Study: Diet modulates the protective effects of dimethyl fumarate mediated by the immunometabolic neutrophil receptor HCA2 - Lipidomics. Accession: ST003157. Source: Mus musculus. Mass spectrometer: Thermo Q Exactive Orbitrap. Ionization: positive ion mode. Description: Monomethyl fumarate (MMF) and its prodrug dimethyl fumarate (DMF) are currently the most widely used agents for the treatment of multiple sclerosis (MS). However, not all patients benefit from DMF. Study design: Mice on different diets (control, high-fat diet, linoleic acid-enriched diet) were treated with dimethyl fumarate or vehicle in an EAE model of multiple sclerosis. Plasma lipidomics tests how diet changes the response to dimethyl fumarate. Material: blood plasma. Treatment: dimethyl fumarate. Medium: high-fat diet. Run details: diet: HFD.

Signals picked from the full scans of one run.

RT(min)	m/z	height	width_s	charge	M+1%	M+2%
4.28	366.219	2.9e5	7	-	-	-
4.28	1131.623	2.2e5	5	-	-	-
4.28	904.828	2.1e5	10	-	-	-
4.32	508.377	1.9e6	13	1	28	-
4.32	629.233	3.3e5	8	1	35	-
4.32	573.451	3.1e5	14	1	37	-
4.32	480.382	2.6e5	14	1	30	-
4.32	375.227	2.6e5	7	-	-	-
4.32	651.217	2.4e5	7	-	-	-
4.32	952.652	2.4e5	14	2	85	-
4.34	440.293	3.4e5	11	1	30	-
4.34	732.482	2.3e5	13	-	-	-
4.34	664.455	2.3e5	15	1	44	-
4.36	576.343	6.5e5	8	1	36	-
4.40	561.372	3.2e6	11	1	19	-
4.40	501.296	2.1e6	11	1	26	3
4.40	532.375	1.6e6	11	1	32	-
4.40	520.377	1.0e6	11	1	25	-
4.40	473.301	5.8e5	11	1	29	-
4.40	628.357	5.6e5	11	1	32	-
4.40	521.421	3.7e5	9	1	32	-
4.40	707.508	3.0e5	14	1	45	-
4.40	326.305	2.9e5	7	-	-	-
4.40	602.419	2.3e5	13	1	49	-
4.40	905.372	1.9e5	11	1	43	-
4.43	793.629	2.0e6	8	1	48	13
4.43	710.199	1.9e6	10	1	55	40
4.43	489.313	1.5e6	8	1	31	-
4.43	511.296	1.2e6	9	1	32	-
4.43	466.330	9.5e5	9	1	23	-
4.43	431.385	9.2e5	10	1	25	-
4.43	424.283	7.0e5	10	1	24	-
4.43	896.616	6.5e5	8	-	-	-
4.43	536.409	6.5e5	11	1	32	28
4.43	362.303	6.5e5	10	1	21	-
4.43	771.646	6.0e5	11	-	-	-
4.43	564.403	5.3e5	13	1	35	-
4.43	469.389	5.1e5	11	1	27	-
4.43	266.173	4.9e5	10	-	-	-
4.43	491.371	3.4e5	12	1	21	-
4.43	510.295	2.7e5	11	-	-	-
4.43	250.178	2.4e5	12	-	-	-
4.43	715.155	1.9e5	11	-	-	-
4.50	584.430	2.9e5	9	1	36	-
4.50	468.346	2.6e5	9	-	-	-
4.50	700.455	2.3e5	13	1	44	-
4.52	678.472	1.4e6	13	1	47	11
4.52	628.436	2.9e5	10	-	-	-
4.58	562.425	5.8e5	15	1	34	-
4.58	503.330	5.4e5	15	1	30	-
4.58	672.463	4.1e5	13	1	34	-
4.58	456.406	3.3e5	12	1	32	-
4.58	547.294	2.7e5	15	-	-	-
4.58	568.194	2.0e5	7	1	59	-
4.61	328.322	3.2e5	7	-	-	-
4.67	525.312	2.8e5	11	-	-	-
4.69	617.476	2.1e6	14	1	38	-
4.69	615.461	1.7e6	11	1	39	-
4.69	720.459	1.5e6	8	1	44	-
4.69	560.369	1.4e6	12	1	29	-
4.69	727.503	1.2e6	8	-	-	-
4.69	577.484	1.2e6	10	1	38	-
4.69	639.458	1.1e6	12	1	37	-
4.69	698.477	1.0e6	8	1	43	-
4.69	637.443	8.3e5	11	1	36	-
4.69	705.521	7.9e5	10	1	37	-
4.69	694.443	4.9e5	8	1	44	-
4.69	950.640	4.7e5	11	1	72	-
4.69	453.319	4.3e5	12	-	-	-
4.69	532.374	3.6e5	11	-	-	-
4.69	955.591	3.0e5	10	1	76	-
4.69	584.406	2.8e5	11	-	-	-
4.69	562.328	2.6e5	12	-	-	-
4.69	749.484	2.3e5	8	-	-	-
4.69	495.405	2.2e5	12	-	-	-
4.69	614.341	2.2e5	12	-	-	-
4.74	546.354	6.6e6	12	1	31	5
4.74	487.280	1.5e6	12	1	26	-
4.74	518.323	1.4e6	14	1	25	-
4.74	544.340	6.9e5	14	-	-	-
4.74	495.343	6.2e5	11	-	-	-
4.74	587.429	5.5e5	11	-	-	-
4.74	517.387	5.3e5	11	-	-	-
4.74	539.370	3.6e5	11	-	-	-
4.74	517.326	3.1e5	14	-	-	-
4.74	389.974	3.1e5	51	-	-	-
4.74	566.322	3.0e5	12	1	37	-
4.74	339.154	2.5e5	12	-	-	-
4.74	543.403	2.5e5	11	-	-	-
4.74	633.472	2.2e5	12	-	-	-
4.74	589.445	2.2e5	9	-	-	-
4.74	613.445	2.1e5	11	-	-	-
4.74	593.479	2.0e5	11	-	-	-
4.74	457.961	2.0e5	35	-	-	-
4.78	790.560	8.6e5	14	1	49	13
4.78	542.323	7.2e5	14	1	29	-
4.78	626.416	6.9e5	12	-	-	-
4.78	812.543	5.8e5	14	1	41	-
4.78	597.450	4.9e5	13	1	37	-
4.78	459.249	4.1e5	12	1	26	-
